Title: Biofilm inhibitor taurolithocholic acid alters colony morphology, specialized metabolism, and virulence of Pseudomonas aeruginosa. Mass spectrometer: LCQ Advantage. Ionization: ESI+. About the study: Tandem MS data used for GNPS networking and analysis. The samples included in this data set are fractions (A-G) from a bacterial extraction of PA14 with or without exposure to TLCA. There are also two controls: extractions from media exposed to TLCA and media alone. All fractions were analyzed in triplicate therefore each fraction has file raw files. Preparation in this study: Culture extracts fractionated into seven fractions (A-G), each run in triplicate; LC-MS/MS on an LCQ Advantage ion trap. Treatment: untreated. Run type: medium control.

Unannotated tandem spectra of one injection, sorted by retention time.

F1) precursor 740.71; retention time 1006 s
{"peaks": {"435.50": 138, "526.63": 129, "620.77": 121, "630.22": 426, "638.09": 51, "658.55": 237, "724.29": 157, "740.94": 1000}}

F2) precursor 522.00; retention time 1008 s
{"peaks": {"297.57": 31, "333.46": 22, "337.27": 21, "351.08": 47, "381.52": 36, "395.51": 421, "408.99": 54, "409.63": 1000, "475.98": 21, "521.79": 350}}

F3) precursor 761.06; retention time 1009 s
{"peaks": {"282.70": 133, "298.46": 902, "299.48": 565, "300.53": 591, "301.38": 155, "428.80": 132, "429.77": 182, "430.79": 346, "502.72": 220, "503.82": 428, "504.78": 1000, "505.77": 379, "742.95": 254, "760.74": 170}}

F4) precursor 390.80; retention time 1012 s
{"peaks": {"112.40": 67, "148.84": 1000, "166.61": 607, "259.55": 86, "260.45": 252, "278.56": 863}}

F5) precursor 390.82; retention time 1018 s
{"peaks": {"112.56": 37, "148.87": 1000, "166.62": 481, "259.38": 38, "260.36": 246, "278.61": 808}}

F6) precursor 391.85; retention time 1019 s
{"peaks": {"112.60": 55, "148.85": 706, "166.62": 253, "259.11": 24, "259.72": 93, "260.43": 604, "278.65": 1000, "279.75": 22}}

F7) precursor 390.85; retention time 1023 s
{"peaks": {"112.55": 47, "148.86": 1000, "166.65": 531, "259.73": 105, "260.47": 215, "277.85": 52, "278.64": 825}}

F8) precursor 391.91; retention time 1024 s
{"peaks": {"112.54": 88, "148.86": 642, "149.78": 46, "166.65": 381, "258.42": 24, "259.40": 76, "260.37": 793, "277.92": 45, "278.65": 1000, "279.57": 69}}

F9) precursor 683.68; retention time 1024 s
{"peaks": {"284.62": 35, "354.79": 107, "357.02": 37, "358.46": 333, "428.76": 1000, "683.90": 54}}

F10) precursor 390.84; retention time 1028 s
{"peaks": {"112.63": 44, "148.86": 1000, "162.96": 21, "166.60": 490, "259.32": 21, "260.27": 250, "278.63": 839}}

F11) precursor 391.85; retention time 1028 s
{"peaks": {"112.65": 51, "148.86": 563, "149.77": 21, "166.62": 289, "258.13": 23, "259.33": 106, "260.42": 536, "277.77": 23, "278.64": 1000}}

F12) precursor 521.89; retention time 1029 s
{"peaks": {"283.09": 24, "283.73": 24, "297.53": 63, "299.57": 21, "333.51": 48, "348.64": 32, "350.39": 84, "351.39": 45, "394.72": 25, "395.60": 584, "409.63": 1000, "478.71": 42, "521.81": 230}}

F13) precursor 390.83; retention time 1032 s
{"peaks": {"112.59": 37, "148.85": 1000, "166.61": 469, "257.99": 28, "259.35": 47, "260.39": 345, "277.72": 24, "278.61": 888}}

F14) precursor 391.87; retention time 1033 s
{"peaks": {"112.38": 75, "148.86": 496, "166.63": 238, "259.36": 78, "260.39": 450, "278.63": 1000, "279.80": 27}}

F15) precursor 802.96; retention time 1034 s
{"peaks": {"411.57": 369, "412.85": 1000, "620.91": 515, "642.32": 318, "682.77": 307, "712.52": 439, "731.92": 583, "758.50": 335, "759.42": 417, "764.96": 287, "784.99": 405, "793.99": 315, "796.31": 438, "803.15": 257}}

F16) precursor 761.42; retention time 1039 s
{"peaks": {"266.69": 193, "282.16": 208, "297.79": 175, "298.47": 773, "299.45": 745, "300.46": 561, "429.81": 335, "430.75": 200, "431.78": 192, "503.06": 241, "503.85": 208, "504.68": 582, "505.71": 1000, "743.48": 204}}

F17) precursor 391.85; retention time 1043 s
{"peaks": {"112.57": 64, "148.86": 701, "166.63": 283, "259.55": 45, "260.41": 572, "277.63": 22, "278.65": 1000}}

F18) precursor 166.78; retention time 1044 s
{"peaks": {"104.68": 75, "105.81": 27, "110.35": 27, "120.17": 70, "120.89": 31, "121.80": 65, "133.81": 23, "134.67": 23, "137.76": 93, "138.78": 78, "140.20": 31, "148.78": 675, "152.50": 59, "166.79": 1000}}

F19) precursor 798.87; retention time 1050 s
{"peaks": {"425.87": 827, "589.66": 265, "599.88": 929, "627.13": 812, "662.70": 489, "697.11": 349, "713.36": 489, "733.95": 517, "754.84": 750, "772.89": 1000}}

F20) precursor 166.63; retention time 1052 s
{"peaks": {"60.58": 48, "70.74": 19, "105.68": 19, "119.68": 33, "124.90": 10, "138.66": 77, "141.06": 14, "148.03": 50, "148.71": 517, "149.58": 29, "152.47": 65, "166.80": 1000}}

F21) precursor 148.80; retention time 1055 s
{"peaks": {"72.32": 17, "92.92": 19, "100.57": 14, "102.59": 12, "110.78": 12, "116.50": 152, "120.51": 45, "130.49": 105, "131.69": 38, "134.56": 115, "148.86": 1000}}

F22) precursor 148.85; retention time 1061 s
{"peaks": {"86.72": 17, "90.86": 6, "104.84": 17, "116.58": 66, "130.01": 6, "130.72": 76, "148.87": 1000}}

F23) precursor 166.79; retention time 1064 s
{"peaks": {"94.96": 31, "104.45": 21, "106.52": 51, "110.74": 24, "120.20": 17, "133.68": 15, "134.70": 36, "137.83": 20, "138.67": 120, "148.59": 462, "149.63": 154, "151.51": 20, "152.55": 147, "166.84": 1000}}

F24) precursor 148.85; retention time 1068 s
{"peaks": {"85.72": 11, "92.88": 11, "116.59": 97, "120.79": 26, "121.84": 25, "128.61": 11, "130.57": 111, "133.74": 26, "134.53": 52, "135.44": 21, "148.79": 1000}}

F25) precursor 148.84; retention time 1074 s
{"peaks": {"86.81": 30, "102.69": 22, "116.50": 110, "122.00": 8, "130.51": 134, "131.81": 11, "133.04": 16, "134.50": 65, "138.16": 15, "148.77": 1000}}

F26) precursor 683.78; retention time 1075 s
{"peaks": {"284.61": 36, "354.72": 112, "358.43": 315, "427.98": 27, "428.73": 1000, "444.60": 23, "446.51": 21, "460.37": 26, "683.89": 67}}

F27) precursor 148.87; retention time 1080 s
{"peaks": {"72.69": 36, "98.63": 15, "101.70": 12, "106.67": 20, "116.49": 102, "120.74": 36, "129.52": 12, "130.64": 117, "132.15": 21, "133.77": 73, "134.56": 54, "138.68": 13, "148.80": 1000}}

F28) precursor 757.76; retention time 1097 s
{"peaks": {"266.86": 146, "280.63": 97, "282.43": 163, "296.03": 83, "297.50": 111, "298.43": 1000, "342.41": 87, "353.05": 48, "354.61": 101, "358.33": 236, "401.86": 57, "414.84": 106, "428.75": 425, "502.67": 917}}

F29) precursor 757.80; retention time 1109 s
{"peaks": {"238.17": 56, "265.05": 119, "266.76": 74, "280.88": 96, "282.10": 54, "284.74": 76, "291.10": 51, "298.41": 1000, "354.73": 160, "358.43": 403, "368.65": 63, "428.68": 224, "502.72": 648, "757.84": 93}}

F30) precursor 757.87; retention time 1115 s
{"peaks": {"266.66": 89, "280.91": 88, "282.69": 75, "297.30": 57, "298.42": 1000, "324.77": 58, "354.63": 97, "358.33": 345, "414.70": 161, "428.67": 257, "502.63": 812, "694.48": 57, "740.75": 66, "757.95": 120}}

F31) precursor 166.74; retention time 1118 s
{"peaks": {"73.63": 18, "104.78": 35, "119.77": 79, "122.84": 19, "124.28": 70, "130.09": 23, "131.08": 25, "134.67": 81, "137.91": 30, "146.71": 28, "148.65": 481, "149.67": 52, "152.48": 109, "166.79": 1000}}

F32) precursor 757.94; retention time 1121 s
{"peaks": {"266.80": 73, "280.80": 93, "282.56": 72, "297.78": 35, "298.44": 1000, "312.17": 34, "354.75": 67, "358.22": 261, "414.72": 75, "428.70": 564, "502.72": 737, "740.54": 33, "756.26": 50, "757.64": 94}}

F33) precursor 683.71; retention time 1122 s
{"peaks": {"284.61": 26, "354.76": 149, "358.42": 359, "428.75": 1000, "444.81": 25, "683.83": 79}}

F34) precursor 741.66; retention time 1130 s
{"peaks": {"583.16": 233, "623.80": 599, "664.85": 119, "678.97": 298, "700.66": 350, "706.90": 343, "707.54": 375, "709.23": 1000, "713.65": 439, "720.81": 272, "724.16": 223}}

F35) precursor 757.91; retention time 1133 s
{"peaks": {"266.71": 63, "268.73": 31, "280.83": 121, "282.48": 125, "296.84": 36, "298.42": 1000, "354.70": 59, "358.32": 220, "414.76": 91, "428.68": 373, "502.65": 746, "643.77": 52, "735.15": 33, "757.63": 52}}

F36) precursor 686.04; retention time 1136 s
{"peaks": {"354.75": 30, "355.79": 30, "356.71": 76, "358.33": 162, "359.42": 107, "360.49": 159, "372.68": 28, "428.81": 653, "429.80": 676, "430.73": 1000, "445.70": 26, "446.63": 76, "668.64": 26, "685.85": 397}}

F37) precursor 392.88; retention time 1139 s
{"peaks": {"112.56": 105, "113.42": 60, "148.84": 880, "149.84": 533, "150.77": 82, "166.65": 325, "167.62": 196, "168.71": 76, "258.18": 65, "260.43": 661, "261.44": 850, "278.67": 579, "279.67": 1000, "280.60": 137}}

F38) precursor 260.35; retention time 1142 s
{"peaks": {"135.72": 118, "144.66": 38, "154.71": 48, "182.84": 112, "186.88": 48, "190.48": 41, "198.49": 65, "215.63": 31, "218.56": 37, "222.82": 41, "224.66": 183, "242.57": 1000, "245.05": 56, "257.73": 45}}

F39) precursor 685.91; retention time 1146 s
{"peaks": {"285.66": 55, "298.68": 42, "354.95": 102, "356.73": 107, "358.45": 172, "359.60": 86, "360.54": 119, "428.78": 751, "429.80": 1000, "430.76": 634, "445.68": 83, "446.74": 36, "667.46": 109, "685.88": 61}}

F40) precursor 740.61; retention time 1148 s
{"peaks": {"473.87": 123, "581.66": 301, "582.78": 269, "661.13": 128, "694.83": 99, "711.64": 180, "713.00": 663, "722.57": 67, "740.96": 1000}}

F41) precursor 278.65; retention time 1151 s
{"peaks": {"94.62": 61, "148.64": 235, "166.59": 431, "181.79": 66, "204.49": 1000, "209.71": 53, "220.52": 52, "224.81": 161, "232.92": 114, "236.06": 56, "248.30": 72, "260.69": 287, "261.62": 68, "278.83": 368}}

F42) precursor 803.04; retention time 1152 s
{"peaks": {"413.10": 1000, "418.16": 256, "555.70": 100, "664.49": 482, "678.31": 230, "684.33": 208, "688.95": 134, "690.41": 399, "704.86": 65, "739.40": 400, "771.96": 62, "784.89": 321, "800.09": 421, "802.89": 619}}

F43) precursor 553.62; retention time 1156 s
{"peaks": {"223.56": 524, "239.29": 453, "243.91": 757, "292.21": 506, "325.01": 519, "325.90": 518, "357.36": 333, "397.23": 270, "438.74": 412, "459.69": 630, "523.77": 656, "528.44": 682, "536.88": 659, "541.86": 1000}}

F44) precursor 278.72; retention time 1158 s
{"peaks": {"115.80": 37, "148.80": 363, "166.64": 646, "194.86": 39, "203.91": 255, "204.60": 1000, "206.64": 88, "232.67": 32, "242.40": 107, "250.99": 48, "260.38": 118, "261.08": 69, "261.78": 33, "278.92": 596}}

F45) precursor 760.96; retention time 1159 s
{"peaks": {"298.42": 846, "299.58": 636, "300.45": 586, "358.72": 158, "360.39": 124, "428.75": 327, "429.83": 359, "430.75": 427, "502.87": 393, "503.80": 504, "504.68": 1000, "505.72": 191, "742.56": 243, "760.80": 132}}

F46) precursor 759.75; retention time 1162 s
{"peaks": {"280.82": 111, "281.94": 117, "298.42": 1000, "299.56": 435, "300.60": 106, "358.20": 151, "359.43": 135, "428.67": 441, "429.69": 442, "430.72": 152, "502.69": 536, "503.72": 898, "504.78": 276, "741.36": 138}}

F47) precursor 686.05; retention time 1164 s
{"peaks": {"284.57": 63, "342.30": 41, "354.72": 87, "355.69": 48, "358.36": 164, "359.50": 135, "360.51": 164, "428.80": 673, "429.74": 600, "430.76": 1000, "445.67": 57, "461.70": 45, "668.44": 51, "685.83": 335}}

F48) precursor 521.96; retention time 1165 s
{"peaks": {"239.50": 31, "253.56": 47, "297.49": 26, "333.58": 65, "351.08": 38, "365.30": 31, "377.58": 72, "390.92": 26, "394.66": 66, "395.54": 494, "408.82": 30, "409.62": 1000, "503.71": 26, "521.76": 255}}

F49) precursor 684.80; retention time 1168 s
{"peaks": {"297.33": 21, "354.85": 111, "357.71": 54, "358.55": 216, "359.63": 46, "370.63": 37, "372.42": 20, "428.78": 1000, "429.78": 413, "444.79": 39, "460.45": 22, "666.57": 101, "684.75": 36}}

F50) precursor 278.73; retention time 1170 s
{"peaks": {"112.55": 36, "148.66": 161, "166.70": 365, "178.79": 117, "203.06": 45, "204.54": 1000, "208.95": 34, "236.96": 74, "242.17": 40, "252.23": 54, "260.63": 32, "263.50": 105, "266.24": 124, "278.85": 422}}

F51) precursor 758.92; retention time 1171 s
{"peaks": {"280.89": 144, "281.98": 63, "298.48": 1000, "299.54": 224, "354.75": 56, "355.74": 51, "358.71": 99, "359.53": 88, "415.92": 55, "428.75": 388, "429.79": 143, "502.74": 830, "503.84": 305, "740.79": 99}}

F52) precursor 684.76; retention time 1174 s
{"peaks": {"238.51": 29, "284.34": 21, "354.76": 93, "358.50": 139, "359.49": 24, "428.75": 1000, "429.77": 244, "444.61": 37, "460.95": 22, "666.53": 22}}

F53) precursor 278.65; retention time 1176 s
{"peaks": {"130.55": 56, "148.93": 177, "158.24": 56, "162.97": 69, "166.47": 235, "180.83": 112, "198.80": 57, "204.50": 1000, "220.81": 76, "232.70": 120, "242.55": 55, "260.77": 215, "264.59": 59, "278.82": 282}}

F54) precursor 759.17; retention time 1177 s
{"peaks": {"266.77": 121, "280.86": 160, "282.19": 159, "298.48": 1000, "299.53": 338, "312.54": 85, "358.41": 203, "414.71": 117, "428.69": 439, "429.72": 314, "502.68": 848, "503.78": 667, "740.54": 92, "758.88": 228}}

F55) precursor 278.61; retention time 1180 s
{"peaks": {"85.82": 73, "123.05": 84, "149.03": 437, "166.59": 355, "203.24": 74, "204.51": 1000, "218.86": 80, "240.57": 66, "242.60": 80, "260.09": 120, "260.77": 368, "263.03": 155, "266.75": 69, "278.73": 210}}

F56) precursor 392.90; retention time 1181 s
{"peaks": {"112.65": 47, "148.89": 571, "149.82": 381, "150.87": 39, "166.63": 299, "167.64": 80, "258.81": 36, "260.37": 239, "261.38": 474, "278.06": 38, "278.70": 406, "279.66": 1000, "280.76": 40, "391.25": 38}}

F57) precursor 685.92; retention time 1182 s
{"peaks": {"354.84": 110, "355.66": 90, "356.82": 97, "358.41": 168, "359.48": 171, "360.62": 182, "428.77": 724, "429.79": 1000, "430.80": 713, "444.64": 39, "445.69": 44, "446.74": 47, "667.58": 78, "685.78": 172}}

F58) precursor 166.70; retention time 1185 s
{"peaks": {"104.73": 80, "106.48": 87, "108.92": 23, "110.74": 51, "120.34": 44, "122.76": 29, "138.72": 223, "140.79": 27, "148.70": 1000, "149.53": 112, "152.32": 33, "154.50": 38, "166.70": 938}}

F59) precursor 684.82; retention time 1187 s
{"peaks": {"298.61": 28, "354.72": 114, "355.90": 36, "358.47": 182, "359.49": 70, "428.77": 1000, "429.76": 422, "444.60": 34, "666.62": 30, "684.69": 52}}

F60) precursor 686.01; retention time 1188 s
{"peaks": {"284.41": 57, "354.83": 99, "356.81": 109, "358.35": 242, "359.55": 199, "360.55": 192, "374.49": 67, "428.02": 44, "428.81": 880, "429.79": 916, "430.74": 1000, "445.53": 65, "446.58": 54, "685.89": 369}}

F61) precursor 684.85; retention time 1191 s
{"peaks": {"238.56": 31, "284.72": 24, "312.44": 25, "354.73": 82, "355.72": 50, "358.38": 133, "359.46": 99, "428.76": 1000, "429.74": 324, "444.67": 22, "445.78": 20, "666.52": 30, "684.83": 67}}

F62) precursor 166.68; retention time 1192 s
{"peaks": {"92.69": 71, "106.80": 45, "108.87": 41, "120.77": 33, "134.64": 62, "137.33": 46, "138.74": 65, "147.36": 78, "148.71": 657, "149.62": 40, "152.03": 67, "164.31": 60, "165.14": 51, "166.82": 1000}}

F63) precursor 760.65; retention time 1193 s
{"peaks": {"280.87": 212, "298.08": 431, "298.72": 394, "299.61": 358, "300.53": 243, "358.40": 106, "360.39": 97, "428.94": 309, "429.96": 156, "430.82": 308, "502.67": 350, "503.75": 389, "504.72": 1000, "742.45": 293}}

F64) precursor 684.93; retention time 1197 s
{"peaks": {"354.84": 92, "355.69": 48, "358.36": 161, "359.51": 97, "370.97": 24, "428.72": 1000, "429.79": 471, "444.72": 49, "666.38": 32, "667.29": 33, "683.15": 36, "684.79": 101}}

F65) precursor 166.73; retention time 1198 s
{"peaks": {"83.64": 18, "104.76": 56, "110.76": 42, "119.97": 29, "120.84": 59, "122.63": 70, "134.65": 75, "138.85": 113, "147.27": 50, "148.68": 752, "152.57": 25, "157.48": 33, "166.82": 1000}}

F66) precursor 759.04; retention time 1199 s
{"peaks": {"266.93": 52, "280.93": 158, "281.84": 83, "298.53": 943, "299.53": 276, "354.75": 65, "358.15": 119, "359.36": 143, "428.77": 433, "429.78": 182, "502.73": 1000, "503.76": 542, "740.57": 85, "758.77": 163}}

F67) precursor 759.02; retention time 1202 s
{"peaks": {"280.83": 145, "282.14": 92, "297.73": 200, "298.57": 1000, "299.54": 304, "354.85": 113, "358.40": 273, "359.42": 81, "428.76": 375, "429.84": 267, "502.66": 886, "503.71": 517, "740.66": 98, "758.85": 143}}

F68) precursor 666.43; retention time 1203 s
{"peaks": {"261.52": 489, "372.84": 317, "382.47": 353, "439.51": 836, "470.63": 99, "532.71": 683, "607.91": 1000, "622.00": 669, "631.79": 407, "648.55": 511}}

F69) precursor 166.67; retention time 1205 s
{"peaks": {"94.04": 26, "104.68": 28, "106.72": 50, "119.70": 113, "120.80": 41, "121.64": 30, "134.23": 132, "137.64": 45, "138.76": 147, "148.67": 505, "149.55": 38, "152.36": 115, "165.10": 54, "166.85": 1000}}

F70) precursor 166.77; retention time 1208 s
{"peaks": {"104.65": 105, "106.63": 46, "122.85": 10, "125.74": 13, "138.69": 47, "147.99": 33, "148.77": 370, "149.60": 17, "166.80": 1000}}

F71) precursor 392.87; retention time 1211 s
{"peaks": {"112.71": 80, "148.86": 895, "149.83": 481, "150.92": 58, "166.76": 275, "167.62": 148, "258.51": 80, "259.61": 99, "260.44": 510, "261.41": 853, "277.89": 30, "278.77": 659, "279.71": 1000, "280.66": 45}}

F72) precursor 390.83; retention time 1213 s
{"peaks": {"112.45": 31, "148.86": 1000, "166.64": 560, "258.49": 22, "260.25": 305, "277.74": 22, "278.65": 947}}

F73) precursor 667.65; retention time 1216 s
{"peaks": {"480.47": 466, "481.99": 585, "490.85": 217, "526.12": 726, "533.40": 937, "564.51": 1000, "607.00": 176, "621.66": 93, "622.69": 405, "650.18": 163, "667.69": 301}}

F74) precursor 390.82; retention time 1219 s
{"peaks": {"112.55": 46, "148.85": 1000, "166.63": 405, "180.62": 20, "259.88": 92, "260.53": 151, "278.61": 839}}

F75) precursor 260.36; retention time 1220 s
{"peaks": {"84.34": 38, "117.38": 31, "158.57": 45, "182.87": 43, "184.56": 135, "196.40": 31, "214.66": 30, "224.38": 149, "227.53": 30, "231.88": 42, "232.50": 60, "241.59": 44, "242.61": 1000, "246.91": 58}}

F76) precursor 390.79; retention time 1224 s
{"peaks": {"112.55": 55, "148.87": 1000, "165.85": 25, "166.66": 508, "258.91": 27, "259.83": 51, "260.48": 163, "278.67": 896}}

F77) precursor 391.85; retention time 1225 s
{"peaks": {"112.52": 48, "148.87": 721, "166.63": 334, "258.68": 37, "259.63": 126, "260.41": 586, "278.06": 58, "278.68": 1000}}

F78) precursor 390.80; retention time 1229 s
{"peaks": {"112.60": 34, "148.81": 1000, "166.07": 30, "166.68": 417, "260.41": 190, "278.61": 817}}

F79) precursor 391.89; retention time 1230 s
{"peaks": {"112.10": 37, "112.70": 28, "148.86": 639, "166.69": 310, "258.87": 39, "259.86": 230, "260.52": 435, "278.63": 1000}}

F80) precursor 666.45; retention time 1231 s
{"peaks": {"189.87": 493, "381.14": 796, "428.32": 471, "548.00": 1000, "593.64": 452, "602.65": 582, "621.66": 191, "635.89": 460, "651.01": 414}}

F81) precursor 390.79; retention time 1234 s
{"peaks": {"112.39": 38, "148.84": 1000, "162.86": 21, "166.66": 468, "258.85": 21, "260.33": 250, "278.58": 704}}

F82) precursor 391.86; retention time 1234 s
{"peaks": {"112.48": 75, "148.88": 679, "166.65": 225, "258.46": 31, "259.73": 135, "260.43": 544, "277.86": 81, "278.65": 1000}}

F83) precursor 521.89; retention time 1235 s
{"peaks": {"297.80": 88, "333.55": 65, "348.52": 21, "351.58": 89, "370.27": 25, "381.57": 23, "395.50": 408, "407.68": 20, "408.85": 85, "409.64": 1000, "476.79": 24, "521.76": 251}}

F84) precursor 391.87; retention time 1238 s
{"peaks": {"112.58": 56, "148.89": 654, "150.08": 20, "166.63": 339, "259.20": 46, "260.31": 703, "277.71": 23, "278.63": 1000, "279.55": 33}}

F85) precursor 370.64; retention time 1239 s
{"peaks": {"146.56": 38, "190.84": 29, "238.94": 38, "312.75": 64, "323.87": 58, "324.58": 26, "339.97": 32, "340.80": 25, "352.47": 120, "353.13": 33, "354.83": 1000, "370.98": 80}}

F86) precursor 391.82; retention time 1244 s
{"peaks": {"112.51": 50, "148.85": 824, "149.88": 22, "166.63": 296, "259.40": 77, "260.35": 528, "277.97": 58, "278.68": 1000}}

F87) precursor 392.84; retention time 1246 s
{"peaks": {"112.51": 68, "113.41": 40, "148.83": 692, "149.79": 265, "166.70": 314, "167.69": 151, "259.31": 45, "260.52": 335, "261.44": 433, "278.66": 482, "279.70": 1000, "280.73": 37}}

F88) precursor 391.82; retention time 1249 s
{"peaks": {"111.75": 27, "112.68": 54, "148.87": 831, "149.76": 29, "166.62": 331, "258.10": 31, "259.19": 50, "260.29": 669, "277.77": 51, "278.64": 1000, "279.59": 23}}

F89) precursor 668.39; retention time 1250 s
{"peaks": {"461.08": 114, "465.52": 52, "487.03": 85, "518.80": 75, "525.97": 168, "538.58": 113, "577.71": 295, "624.09": 115, "645.46": 72, "649.82": 165, "668.16": 1000}}

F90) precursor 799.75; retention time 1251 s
{"peaks": {"493.87": 223, "504.65": 132, "506.05": 157, "532.53": 773, "572.92": 243, "685.18": 427, "689.26": 244, "742.84": 393, "755.23": 1000, "755.94": 378, "768.89": 358, "772.15": 964, "781.18": 321, "800.04": 973}}

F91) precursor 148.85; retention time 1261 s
{"peaks": {"83.75": 34, "104.49": 60, "116.44": 52, "129.54": 25, "130.77": 25, "134.46": 38, "148.85": 1000}}
